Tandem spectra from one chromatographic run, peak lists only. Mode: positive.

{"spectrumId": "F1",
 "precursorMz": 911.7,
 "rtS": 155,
 "mz_array": [328.9,520.7,550.8,597.2,598.0,792.0,805.0,820.1,846.6,867.4,872.4,911.5],
 "intensity_array": [0.285,1.000,0.217,0.205,0.208,0.253,0.759,0.171,0.500,0.122,0.683,0.520]}

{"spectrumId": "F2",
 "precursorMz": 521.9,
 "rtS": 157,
 "mz_array": [240.7,260.7,271.9,369.0,390.7,399.0,404.6,405.9,406.9,408.8,418.7,464.8,503.4,522.2],
 "intensity_array": [0.334,0.136,0.248,0.241,0.063,0.294,0.194,0.159,0.233,0.207,0.233,0.061,0.344,1.000]}

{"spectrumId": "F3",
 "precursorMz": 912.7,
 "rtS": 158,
 "mz_array": [551.0,551.8,597.0,599.2,640.9,654.2,729.0,826.1,837.1,880.5,895.4,910.4,912.5],
 "intensity_array": [0.057,0.132,0.028,0.029,0.054,0.018,0.099,0.053,0.035,0.132,0.078,0.281,1.000]}

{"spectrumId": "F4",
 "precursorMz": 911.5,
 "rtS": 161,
 "mz_array": [328.8,369.3,520.5,597.1,643.0,643.8,672.8,804.2,828.4,879.6,893.1,911.5],
 "intensity_array": [0.106,0.095,0.066,1.000,0.171,0.142,0.404,0.300,0.102,0.096,0.412,0.717]}

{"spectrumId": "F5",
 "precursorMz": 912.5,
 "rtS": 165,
 "mz_array": [284.5,328.5,550.9,596.3,597.0,597.9,696.8,702.2,805.5,836.9,869.0,879.6,894.3,912.2],
 "intensity_array": [0.233,0.159,0.177,0.127,0.671,0.184,0.179,0.172,0.119,0.586,0.166,0.289,0.099,1.000]}

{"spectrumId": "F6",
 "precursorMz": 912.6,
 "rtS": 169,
 "mz_array": [411.3,651.1,657.9,685.1,686.3,757.2,849.2],
 "intensity_array": [0.148,0.445,1.000,0.881,0.260,0.127,0.402]}

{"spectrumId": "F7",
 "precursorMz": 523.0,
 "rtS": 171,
 "mz_array": [150.8,183.8,214.0,301.2,312.9,387.9,390.6,392.1,408.3,451.1,491.0,504.1,505.1,523.2],
 "intensity_array": [0.036,0.060,0.038,0.124,0.059,0.075,0.124,0.042,0.053,0.108,0.050,0.030,0.115,1.000]}

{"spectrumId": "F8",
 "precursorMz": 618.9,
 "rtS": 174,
 "mz_array": [234.7,258.2,340.8,363.3,404.2,485.7,499.2,573.4,575.7,586.5,600.2,619.1],
 "intensity_array": [0.076,0.224,0.079,0.098,0.030,0.108,0.220,0.119,0.041,0.242,0.242,1.000]}

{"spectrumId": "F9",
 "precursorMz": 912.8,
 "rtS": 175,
 "mz_array": [512.4,519.0,595.3,597.8,783.4,879.8,895.2,913.1],
 "intensity_array": [0.094,0.079,0.068,0.063,0.076,0.054,0.059,1.000]}

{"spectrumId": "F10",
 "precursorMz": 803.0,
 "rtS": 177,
 "mz_array": [403.5,490.7,582.0,660.0,728.2,770.3,783.9,803.3],
 "intensity_array": [0.177,0.539,0.063,0.071,0.185,0.273,0.261,1.000]}

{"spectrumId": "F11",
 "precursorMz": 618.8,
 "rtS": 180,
 "mz_array": [219.9,250.8,342.5,359.9,361.0,390.8,422.8,448.3,480.4,503.9,530.6,560.1,575.1,601.1],
 "intensity_array": [0.312,0.759,0.193,0.121,0.162,0.057,0.304,0.183,0.429,0.220,0.219,1.000,0.091,0.878]}

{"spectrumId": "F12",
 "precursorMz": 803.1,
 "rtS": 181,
 "mz_array": [297.2,408.3,559.8,578.0,595.4,649.0,685.3,727.1,752.6,758.2,759.1,770.1,792.8,803.3],
 "intensity_array": [0.411,0.135,0.178,0.270,0.612,0.206,0.132,0.220,0.127,0.423,0.128,0.668,0.543,1.000]}

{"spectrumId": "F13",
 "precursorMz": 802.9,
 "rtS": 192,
 "mz_array": [285.4,384.0,509.4,577.8,604.1,625.1,653.3,741.4,744.9,759.2,771.4,782.2,785.3,802.7],
 "intensity_array": [0.026,0.039,0.103,0.035,0.041,0.101,0.029,0.098,0.129,0.066,0.064,0.036,0.056,1.000]}

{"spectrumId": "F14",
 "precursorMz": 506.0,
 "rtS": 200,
 "mz_array": [247.7,330.1,341.1,388.8,404.0,443.9,506.3],
 "intensity_array": [0.016,0.009,0.029,0.047,0.014,0.035,1.000]}

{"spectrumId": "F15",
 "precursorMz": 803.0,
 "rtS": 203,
 "mz_array": [683.8,716.0],
 "intensity_array": [1.000,0.603]}

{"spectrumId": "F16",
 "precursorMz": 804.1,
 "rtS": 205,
 "mz_array": [413.0,414.0,804.3],
 "intensity_array": [1.000,0.296,0.064]}

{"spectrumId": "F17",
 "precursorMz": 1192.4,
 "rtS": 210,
 "mz_array": [590.6,1174.8,1192.5],
 "intensity_array": [0.208,0.984,1.000]}

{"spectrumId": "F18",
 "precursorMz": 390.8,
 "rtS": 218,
 "mz_array": [112.5,148.9,162.8,166.7,260.4,278.7,358.8],
 "intensity_array": [0.054,1.000,0.030,0.517,0.239,0.840,0.140]}

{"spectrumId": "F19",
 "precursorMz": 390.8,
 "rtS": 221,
 "mz_array": [112.4,148.9,166.6,260.4,278.7,358.7],
 "intensity_array": [0.034,1.000,0.485,0.187,0.694,0.088]}

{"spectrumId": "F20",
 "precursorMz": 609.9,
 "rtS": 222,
 "mz_array": [238.6,266.8,284.7,298.6,354.8,370.7,372.5,386.4,576.8],
 "intensity_array": [0.043,0.031,0.160,0.110,1.000,0.063,0.045,0.086,0.041]}

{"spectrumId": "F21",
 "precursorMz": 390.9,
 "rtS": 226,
 "mz_array": [112.6,148.9,166.6,259.9,260.6,278.7,358.8],
 "intensity_array": [0.046,1.000,0.521,0.109,0.110,0.713,0.045]}

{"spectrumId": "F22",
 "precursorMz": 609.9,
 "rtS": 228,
 "mz_array": [238.7,284.7,298.7,354.8,370.6,372.5,386.4,576.7,609.9],
 "intensity_array": [0.036,0.163,0.144,1.000,0.081,0.052,0.091,0.068,0.035]}

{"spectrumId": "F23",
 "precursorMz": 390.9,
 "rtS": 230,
 "mz_array": [112.6,148.9,166.6,259.6,260.4,278.6],
 "intensity_array": [0.035,1.000,0.445,0.042,0.137,0.794]}

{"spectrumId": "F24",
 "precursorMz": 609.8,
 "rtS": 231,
 "mz_array": [238.6,266.9,284.6,298.6,354.8,370.7,386.4,576.6],
 "intensity_array": [0.039,0.057,0.184,0.131,1.000,0.069,0.065,0.043]}

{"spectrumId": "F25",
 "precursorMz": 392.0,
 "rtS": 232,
 "mz_array": [112.4,148.9,166.7,260.4,278.6,279.7],
 "intensity_array": [0.048,0.729,0.296,0.528,1.000,0.058]}

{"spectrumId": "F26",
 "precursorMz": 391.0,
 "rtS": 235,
 "mz_array": [112.4,148.9,166.6,259.6,260.4,278.7,358.7],
 "intensity_array": [0.033,1.000,0.510,0.048,0.248,0.790,0.063]}

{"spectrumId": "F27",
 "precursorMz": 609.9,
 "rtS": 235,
 "mz_array": [238.5,284.6,298.6,354.8,370.7,386.5,576.6,609.8],
 "intensity_array": [0.042,0.139,0.106,1.000,0.076,0.061,0.048,0.040]}

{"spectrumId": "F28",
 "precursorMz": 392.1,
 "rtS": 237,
 "mz_array": [112.6,148.9,150.0,166.7,259.5,260.4,277.9,278.7,279.6],
 "intensity_array": [0.086,0.775,0.036,0.287,0.105,0.487,0.079,1.000,0.070]}

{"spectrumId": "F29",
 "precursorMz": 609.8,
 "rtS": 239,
 "mz_array": [238.4,266.8,268.8,284.5,298.5,354.8,370.6,386.4,576.8,592.5,609.6],
 "intensity_array": [0.039,0.033,0.092,0.136,0.147,1.000,0.100,0.055,0.032,0.035,0.042]}

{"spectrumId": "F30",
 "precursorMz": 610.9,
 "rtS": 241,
 "mz_array": [238.7,266.9,284.6,298.6,299.5,354.8,355.7,370.1,370.8,371.7,372.5,592.5,593.4,609.0],
 "intensity_array": [0.052,0.037,0.094,0.061,0.052,1.000,0.521,0.040,0.075,0.042,0.065,0.122,0.040,0.052]}

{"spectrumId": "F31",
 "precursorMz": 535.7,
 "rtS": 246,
 "mz_array": [280.8,296.7,298.4,299.9,414.9,502.7,518.6],
 "intensity_array": [0.075,0.072,1.000,0.037,0.062,0.787,0.743]}

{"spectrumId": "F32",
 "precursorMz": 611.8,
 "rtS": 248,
 "mz_array": [238.4,268.8,282.6,284.6,285.9,286.6,300.0,300.7,354.8,355.8,356.8,371.8,372.7,594.7],
 "intensity_array": [0.073,0.079,0.086,0.122,0.068,0.095,0.092,0.064,0.679,1.000,0.613,0.101,0.075,0.056]}

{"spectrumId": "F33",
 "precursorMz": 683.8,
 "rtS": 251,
 "mz_array": [238.2,325.0,340.8,354.7,357.7,358.4,428.0,428.8,444.7],
 "intensity_array": [0.045,0.037,0.034,0.108,0.053,0.368,0.038,1.000,0.038]}

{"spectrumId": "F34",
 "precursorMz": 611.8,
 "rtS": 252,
 "mz_array": [238.1,238.7,284.6,298.4,299.7,353.9,354.8,355.8,356.7,371.7,576.8,577.8,593.4,610.1],
 "intensity_array": [0.070,0.144,0.141,0.173,0.115,0.059,1.000,0.834,0.434,0.250,0.127,0.149,0.143,0.058]}

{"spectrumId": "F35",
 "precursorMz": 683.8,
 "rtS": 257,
 "mz_array": [354.8,358.5,428.7],
 "intensity_array": [0.137,0.559,1.000]}

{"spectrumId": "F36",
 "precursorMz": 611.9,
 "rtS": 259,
 "mz_array": [282.1,284.6,298.5,299.5,300.6,354.8,355.8,356.8,370.7,372.2,578.8,593.6,610.0,611.7],
 "intensity_array": [0.074,0.065,0.180,0.062,0.080,0.700,1.000,0.666,0.088,0.104,0.059,0.076,0.057,0.062]}

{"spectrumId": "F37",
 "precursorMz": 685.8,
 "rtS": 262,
 "mz_array": [284.6,295.4,354.9,355.8,356.8,358.5,359.6,360.5,428.2,428.8,429.8,430.8,446.3,667.3],
 "intensity_array": [0.038,0.036,0.100,0.081,0.047,0.251,0.184,0.215,0.076,0.579,1.000,0.479,0.064,0.053]}

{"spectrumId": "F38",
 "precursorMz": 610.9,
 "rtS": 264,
 "mz_array": [238.3,239.5,284.6,285.7,298.6,354.8,355.8,370.8,371.8,372.8,576.6,577.8,592.8,610.8],
 "intensity_array": [0.110,0.036,0.143,0.108,0.188,1.000,0.843,0.037,0.087,0.037,0.085,0.122,0.063,0.103]}

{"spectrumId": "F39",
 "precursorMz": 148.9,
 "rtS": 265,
 "mz_array": [121.9,130.8,148.9],
 "intensity_array": [0.048,0.055,1.000]}

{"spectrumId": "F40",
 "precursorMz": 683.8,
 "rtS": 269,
 "mz_array": [298.4,354.7,358.4,427.9,428.7,444.5,488.9],
 "intensity_array": [0.038,0.178,0.443,0.034,1.000,0.033,0.055]}

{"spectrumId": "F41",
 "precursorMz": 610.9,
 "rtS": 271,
 "mz_array": [238.5,239.3,268.0,284.5,285.6,294.6,298.6,354.8,355.8,371.6,387.5,577.8,592.6,610.7],
 "intensity_array": [0.049,0.062,0.067,0.097,0.073,0.041,0.127,1.000,0.968,0.097,0.035,0.055,0.118,0.086]}

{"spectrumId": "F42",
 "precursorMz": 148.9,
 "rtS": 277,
 "mz_array": [80.5,104.8,148.8],
 "intensity_array": [0.036,0.109,1.000]}

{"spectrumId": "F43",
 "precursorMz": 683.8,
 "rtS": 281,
 "mz_array": [284.5,340.8,354.8,358.4,428.7,444.8,488.8],
 "intensity_array": [0.033,0.036,0.101,0.464,1.000,0.048,0.049]}

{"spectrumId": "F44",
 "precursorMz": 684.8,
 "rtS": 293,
 "mz_array": [354.7,358.5,359.4,428.7,429.8,444.7,666.6],
 "intensity_array": [0.087,0.213,0.100,1.000,0.259,0.045,0.031]}

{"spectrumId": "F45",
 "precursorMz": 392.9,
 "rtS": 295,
 "mz_array": [113.0,148.9,149.9,151.0,166.7,167.7,260.3,261.4,262.5,278.6,279.7,280.7,377.6],
 "intensity_array": [0.048,0.836,0.471,0.055,0.498,0.257,0.318,0.444,0.043,0.462,1.000,0.033,0.031]}

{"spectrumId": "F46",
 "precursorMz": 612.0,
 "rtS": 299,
 "mz_array": [280.8,284.7,297.7,299.5,300.5,354.6,355.7,356.8,372.4,374.4,419.9,578.8,594.8,612.0],
 "intensity_array": [0.043,0.166,0.100,0.072,0.069,0.562,0.279,1.000,0.056,0.054,0.072,0.087,0.101,0.103]}

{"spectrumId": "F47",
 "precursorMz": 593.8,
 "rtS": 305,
 "mz_array": [344.4,371.0,495.5,521.3,593.8],
 "intensity_array": [0.134,0.302,0.217,0.210,1.000]}

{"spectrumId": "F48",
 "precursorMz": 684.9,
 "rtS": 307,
 "mz_array": [284.6,354.8,358.4,359.4,428.8,429.8,444.7,666.4],
 "intensity_array": [0.036,0.123,0.229,0.048,1.000,0.221,0.033,0.039]}

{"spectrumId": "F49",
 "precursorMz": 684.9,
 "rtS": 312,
 "mz_array": [298.5,340.9,354.8,355.8,358.5,359.5,428.8,429.8,444.7,446.0],
 "intensity_array": [0.033,0.031,0.162,0.066,0.342,0.123,1.000,0.644,0.034,0.032]}

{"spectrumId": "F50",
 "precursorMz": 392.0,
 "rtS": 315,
 "mz_array": [112.4,148.9,150.0,166.7,259.4,260.4,278.6,279.8],
 "intensity_array": [0.074,0.800,0.047,0.323,0.037,0.416,1.000,0.062]}

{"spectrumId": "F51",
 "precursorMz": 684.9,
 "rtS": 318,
 "mz_array": [298.4,354.8,355.8,357.7,358.6,359.5,428.8,429.8,444.8],
 "intensity_array": [0.033,0.096,0.034,0.033,0.227,0.095,1.000,0.367,0.060]}

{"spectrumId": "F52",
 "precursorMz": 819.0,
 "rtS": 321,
 "mz_array": [298.3,309.5,413.8,427.8,545.7,591.3,617.0,618.2,628.7,659.0,701.0,809.6,819.1],
 "intensity_array": [0.209,0.221,0.136,0.148,0.454,0.447,0.141,0.044,0.126,0.069,0.472,0.149,1.000]}

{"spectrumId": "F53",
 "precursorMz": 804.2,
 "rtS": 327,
 "mz_array": [413.0,413.8,804.4],
 "intensity_array": [1.000,0.134,0.063]}

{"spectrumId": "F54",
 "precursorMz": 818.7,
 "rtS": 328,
 "mz_array": [478.0,583.1,747.2,799.9,801.2,808.8,818.3],
 "intensity_array": [0.057,0.042,0.036,0.021,0.047,0.131,1.000]}

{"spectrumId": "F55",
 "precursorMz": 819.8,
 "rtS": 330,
 "mz_array": [407.8,572.9,690.4,701.9,717.1,771.2,788.1,802.7,819.4],
 "intensity_array": [0.033,0.197,0.015,0.115,0.025,0.080,0.065,0.030,1.000]}

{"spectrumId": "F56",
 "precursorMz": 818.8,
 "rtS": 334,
 "mz_array": [581.3,686.4,779.1],
 "intensity_array": [0.392,1.000,0.342]}

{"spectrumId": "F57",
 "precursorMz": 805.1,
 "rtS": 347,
 "mz_array": [413.0,414.0,573.1,645.0,773.4,805.4],
 "intensity_array": [0.791,1.000,0.039,0.054,0.040,0.089]}

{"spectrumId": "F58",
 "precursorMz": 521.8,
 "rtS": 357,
 "mz_array": [281.8,298.6,300.6,312.6,390.4,391.1,404.4,406.8,449.1,460.8,490.1,504.5,522.1],
 "intensity_array": [0.084,0.293,0.651,0.392,0.279,0.257,0.102,0.117,0.107,0.105,0.469,0.943,1.000]}

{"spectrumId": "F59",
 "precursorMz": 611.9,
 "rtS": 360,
 "mz_array": [221.8,268.9,281.2,284.7,298.5,354.7,355.8,356.7,370.8,522.7,551.1,593.9,594.6,612.1],
 "intensity_array": [0.057,0.081,0.176,0.180,0.070,0.352,0.379,0.366,0.102,0.073,0.067,0.174,0.054,1.000]}

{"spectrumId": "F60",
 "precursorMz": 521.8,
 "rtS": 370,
 "mz_array": [210.8,276.2,363.8,372.6,373.8,385.4,391.1,409.9,431.6,433.0,461.0,461.9,489.0,503.6],
 "intensity_array": [0.162,1.000,0.416,0.267,0.211,0.610,0.332,0.210,0.688,0.244,0.292,0.370,0.870,0.522]}

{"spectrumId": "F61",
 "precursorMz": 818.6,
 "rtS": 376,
 "mz_array": [282.8,398.0,449.8,472.8,535.1,653.8,668.0,701.4,703.1,743.0,770.6,781.8,787.0,799.9],
 "intensity_array": [0.242,0.646,0.557,0.291,0.302,0.292,0.564,1.000,0.518,0.516,0.765,0.349,0.417,0.394]}

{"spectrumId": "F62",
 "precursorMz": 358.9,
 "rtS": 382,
 "mz_array": [142.8,206.7,260.5,270.8,282.8,285.5,302.2,340.9,359.0],
 "intensity_array": [0.049,0.160,0.033,0.046,1.000,0.053,0.038,0.041,0.609]}

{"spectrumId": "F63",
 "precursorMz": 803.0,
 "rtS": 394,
 "mz_array": [387.8,432.7,499.0,545.2,587.3,671.6,729.5,742.4,770.6,773.2,784.0,785.2,794.4,803.0],
 "intensity_array": [0.144,0.163,0.197,0.514,0.188,0.489,0.176,0.502,0.208,0.301,0.231,0.416,0.484,1.000]}

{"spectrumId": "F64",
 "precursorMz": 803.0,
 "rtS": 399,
 "mz_array": [283.7,412.7,486.6,492.7,520.8,649.0,672.0,727.0,744.8,752.4,763.5,774.1,802.7,803.3],
 "intensity_array": [0.211,0.633,0.327,0.365,0.381,0.391,0.566,0.519,0.842,0.500,0.268,0.225,1.000,0.844]}

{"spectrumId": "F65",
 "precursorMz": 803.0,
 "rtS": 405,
 "mz_array": [300.0,326.8,419.0,447.3,586.7,593.6,680.9,737.1,768.2,769.8,771.9,786.4,790.7,803.3],
 "intensity_array": [0.143,0.341,0.172,0.174,0.133,0.206,0.270,0.162,0.207,0.121,0.138,0.451,0.140,1.000]}

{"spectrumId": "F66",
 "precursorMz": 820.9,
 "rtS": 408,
 "mz_array": [402.4,471.9,510.9,527.0,540.4,576.7,592.2,694.2,698.2,746.7,753.3,788.9,813.1,821.0],
 "intensity_array": [0.529,0.515,0.506,0.369,0.324,0.481,0.319,0.341,0.680,0.758,0.403,0.869,0.698,1.000]}

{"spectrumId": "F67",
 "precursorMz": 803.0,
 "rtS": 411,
 "mz_array": [412.9,418.6,555.1,614.2,632.6,633.4,680.7,690.7,706.2,706.9,716.3,757.7,770.8,802.6],
 "intensity_array": [0.217,0.096,0.250,0.219,0.072,0.092,1.000,0.186,0.591,0.381,0.977,0.216,0.099,0.873]}

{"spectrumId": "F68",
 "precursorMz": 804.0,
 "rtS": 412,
 "mz_array": [413.0,686.5,774.3],
 "intensity_array": [1.000,0.103,0.037]}

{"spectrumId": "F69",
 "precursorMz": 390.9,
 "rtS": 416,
 "mz_array": [112.5,148.9,166.6,260.3,278.7,358.8],
 "intensity_array": [0.033,1.000,0.553,0.188,0.754,0.043]}

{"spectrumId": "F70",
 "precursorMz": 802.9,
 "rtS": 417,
 "mz_array": [430.3,506.7,561.3,575.3,631.1,633.4,708.9,737.8,756.4,757.6,768.8,770.6,794.4,803.1],
 "intensity_array": [0.170,0.169,0.531,0.216,0.351,0.179,0.314,0.572,0.412,0.238,0.548,0.342,0.189,1.000]}

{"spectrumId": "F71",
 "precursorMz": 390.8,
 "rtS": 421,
 "mz_array": [148.9,166.7,260.4,277.8,278.6,358.6],
 "intensity_array": [1.000,0.509,0.186,0.036,0.731,0.031]}

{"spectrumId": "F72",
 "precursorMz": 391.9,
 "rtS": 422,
 "mz_array": [112.6,148.9,166.7,259.5,260.4,278.7,358.8],
 "intensity_array": [0.051,0.953,0.440,0.037,0.438,1.000,0.070]}

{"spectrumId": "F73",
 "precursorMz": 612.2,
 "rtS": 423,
 "mz_array": [284.5,286.6,299.5,354.8,355.9,356.9,370.6,372.6,373.9,386.5,554.0,578.3,594.6,611.9],
 "intensity_array": [0.074,0.082,0.100,0.412,0.565,1.000,0.135,0.097,0.052,0.068,0.051,0.254,0.043,0.884]}

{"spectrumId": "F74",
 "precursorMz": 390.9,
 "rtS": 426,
 "mz_array": [112.5,148.9,166.6,260.5,278.0,278.7,358.6],
 "intensity_array": [0.037,1.000,0.516,0.144,0.051,0.698,0.062]}

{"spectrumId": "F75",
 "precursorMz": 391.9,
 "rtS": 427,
 "mz_array": [112.7,148.9,149.8,166.7,259.4,260.4,278.6,279.7],
 "intensity_array": [0.042,0.840,0.037,0.381,0.033,0.549,1.000,0.031]}

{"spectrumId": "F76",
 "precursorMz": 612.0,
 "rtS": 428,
 "mz_array": [354.9,355.5,446.4,455.9,515.8,521.1,529.1,535.2,547.8,557.7,573.4,593.8,595.7,612.1],
 "intensity_array": [0.925,0.249,0.082,0.343,0.371,0.225,0.060,0.312,0.146,0.325,0.228,0.388,0.148,1.000]}

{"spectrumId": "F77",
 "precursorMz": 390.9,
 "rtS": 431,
 "mz_array": [112.6,148.9,166.7,260.0,260.6,278.6,358.7],
 "intensity_array": [0.046,1.000,0.466,0.110,0.088,0.767,0.073]}

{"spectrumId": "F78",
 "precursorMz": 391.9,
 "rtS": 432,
 "mz_array": [112.6,148.9,166.7,259.6,260.4,278.6,279.7],
 "intensity_array": [0.053,0.922,0.400,0.051,0.650,1.000,0.036]}

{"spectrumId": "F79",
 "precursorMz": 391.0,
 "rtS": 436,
 "mz_array": [112.5,148.9,166.6,260.4,278.6,358.7],
 "intensity_array": [0.056,1.000,0.509,0.244,0.812,0.052]}

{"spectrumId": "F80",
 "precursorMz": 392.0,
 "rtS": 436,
 "mz_array": [112.6,148.9,166.7,259.6,260.5,278.6],
 "intensity_array": [0.074,0.712,0.312,0.075,0.453,1.000]}

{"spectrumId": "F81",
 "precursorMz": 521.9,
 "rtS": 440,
 "mz_array": [297.7,357.7,381.3,395.0,395.7,398.6,407.6,409.7,425.4,464.5,466.1,477.9,484.0,521.7],
 "intensity_array": [0.143,0.093,0.185,0.127,0.639,0.094,0.092,1.000,0.086,0.109,0.086,0.199,0.154,0.368]}

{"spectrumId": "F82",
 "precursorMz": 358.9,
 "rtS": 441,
 "mz_array": [206.9,254.6,262.6,270.4,282.7,288.7,300.4,313.8,326.1,329.9,339.9,342.3,357.2,359.1],
 "intensity_array": [0.092,0.053,0.065,0.058,0.491,0.074,0.055,0.075,0.056,0.059,0.074,0.083,0.082,1.000]}

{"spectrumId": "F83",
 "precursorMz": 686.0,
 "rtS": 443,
 "mz_array": [299.6,344.1,354.7,355.9,358.2,359.3,428.8,429.8,430.8,457.7,459.8,667.9,684.1,686.0],
 "intensity_array": [0.109,0.106,0.139,0.121,0.390,0.123,0.793,1.000,0.225,0.056,0.091,0.213,0.126,0.137]}

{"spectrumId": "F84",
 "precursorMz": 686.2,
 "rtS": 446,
 "mz_array": [309.5,345.7,360.5,428.6,430.8,499.5,538.9,541.9,558.5,571.1,607.9,641.9,654.3,686.3],
 "intensity_array": [0.322,0.570,0.771,0.526,0.227,0.522,0.780,0.494,0.331,0.567,0.686,0.345,0.352,1.000]}

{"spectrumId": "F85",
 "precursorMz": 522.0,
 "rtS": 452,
 "mz_array": [209.8,283.2,351.4,373.9,395.4,408.9,409.7,427.4,449.0,453.4,464.1,479.2,488.5,521.8],
 "intensity_array": [0.070,0.084,0.082,0.061,0.424,0.195,1.000,0.063,0.096,0.066,0.125,0.108,0.114,0.418]}

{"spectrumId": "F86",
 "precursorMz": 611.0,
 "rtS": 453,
 "mz_array": [252.9,272.1,284.5,316.0,322.1,354.8,355.8,370.2,459.9,510.7,565.1,597.7,611.2],
 "intensity_array": [0.289,0.063,0.443,0.048,0.301,0.634,0.462,0.214,0.034,0.141,0.125,0.489,1.000]}

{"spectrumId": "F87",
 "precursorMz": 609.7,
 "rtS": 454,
 "mz_array": [268.8,298.7,300.3,354.8,369.6,465.1,482.4,495.1,506.8,526.0,577.4,591.9,593.0,609.8],
 "intensity_array": [0.079,0.110,0.081,1.000,0.112,0.132,0.129,0.220,0.175,0.086,0.083,0.182,0.081,0.101]}

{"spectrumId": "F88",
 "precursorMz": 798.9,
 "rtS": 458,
 "mz_array": [373.7,385.1,603.2,633.1,656.8,685.8,698.0,703.0,711.3,719.7,753.4,755.0,785.8,788.6],
 "intensity_array": [0.288,0.658,0.368,0.344,0.309,0.250,0.538,0.265,0.355,0.251,0.322,0.650,1.000,0.363]}

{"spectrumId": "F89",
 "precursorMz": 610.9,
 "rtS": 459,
 "mz_array": [237.9,282.7,298.6,312.2,354.7,372.5,384.8,453.6,474.1,577.7,592.1,592.8,609.0,611.1],
 "intensity_array": [0.112,0.076,0.055,0.043,1.000,0.051,0.147,0.053,0.065,0.044,0.057,0.132,0.325,0.464]}

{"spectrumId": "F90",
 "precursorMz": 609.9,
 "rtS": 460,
 "mz_array": [233.7,298.6,354.8,372.3,407.8,514.7,519.6,539.2,546.2,563.3,565.7,582.0,591.7,595.6],
 "intensity_array": [0.268,1.000,0.933,0.519,0.197,0.376,0.209,0.203,0.419,0.494,0.583,0.388,0.191,0.195]}

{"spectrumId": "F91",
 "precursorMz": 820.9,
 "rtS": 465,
 "mz_array": [419.1,531.0,639.6,680.7,686.2,689.8,719.2,725.0,748.9,758.7,765.2,787.8,788.8,802.0],
 "intensity_array": [0.251,0.366,0.346,0.643,0.200,0.828,1.000,0.216,0.175,0.369,0.173,0.269,0.365,0.944]}

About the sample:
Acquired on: LCQ Advantage
Run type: medium control
Treatment: taurolithocholic acid (TLCA)
Study: Biofilm inhibitor taurolithocholic acid alters colony morphology, specialized metabolism, and virulence of Pseudomonas aeruginosa
Keywords: Bile acids, biofilms, taurolithocholic acid
